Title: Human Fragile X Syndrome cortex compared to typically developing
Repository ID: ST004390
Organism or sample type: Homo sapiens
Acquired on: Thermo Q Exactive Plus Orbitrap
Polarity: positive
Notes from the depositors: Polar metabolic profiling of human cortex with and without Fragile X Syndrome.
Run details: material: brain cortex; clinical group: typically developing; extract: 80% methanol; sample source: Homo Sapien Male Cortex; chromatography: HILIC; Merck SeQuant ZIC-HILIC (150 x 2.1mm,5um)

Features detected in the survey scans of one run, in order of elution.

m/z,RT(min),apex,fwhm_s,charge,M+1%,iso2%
104.107,6.88,3.3e5,9,-,-,-
658.609,6.88,3.2e5,27,-,-,-
757.149,6.88,2.7e5,23,-,-,-
631.377,6.88,1.9e5,10,-,-,-
517.168,6.88,1.5e5,16,-,-,-
290.159,6.91,5.1e5,27,-,-,-
160.097,6.91,2.8e5,30,-,-,-
658.653,6.93,3.9e5,13,-,-,-
170.081,6.93,1.8e5,29,-,-,-
142.086,6.93,1.4e5,30,-,-,-
658.697,6.96,6.5e5,10,-,-,-
219.134,6.96,2.4e5,20,-,-,-
196.118,6.98,2.1e5,17,-,-,-
777.056,6.98,1.5e5,46,-,-,-
658.436,7.00,3.1e5,14,-,-,-
400.146,7.00,2.4e5,14,-,-,-
235.129,7.00,1.5e5,17,-,-,-
133.105,7.00,1.4e5,20,-,-,-
118.123,7.00,1.3e5,27,-,-,-
230.113,7.03,4.0e5,23,-,-,-
252.095,7.03,3.4e5,14,-,-,-
87.092,7.03,2.0e5,82,-,-,-
204.063,7.03,1.9e5,14,-,-,-
109.065,7.03,1.3e5,9,-,-,-
268.069,7.03,1.3e5,13,-,-,-
118.065,7.05,6.2e5,19,-,-,-
226.045,7.05,4.8e5,20,-,-,-
121.065,7.05,3.3e5,16,-,-,-
284.135,7.05,2.1e5,30,-,-,-
190.144,7.05,1.8e5,16,-,-,-
120.102,7.05,1.7e5,29,-,-,-
137.060,7.05,1.5e5,20,-,-,-
159.149,7.05,1.4e5,147,-,-,-
218.113,7.05,1.3e5,14,-,-,-
169.097,7.05,1.3e5,16,-,-,-
128.107,7.05,9.3e4,19,-,-,-
365.174,7.08,2.9e5,20,-,-,-
129.139,7.08,2.9e5,89,-,-,-
366.132,7.08,2.1e5,20,-,-,-
186.112,7.08,1.9e5,17,-,-,-
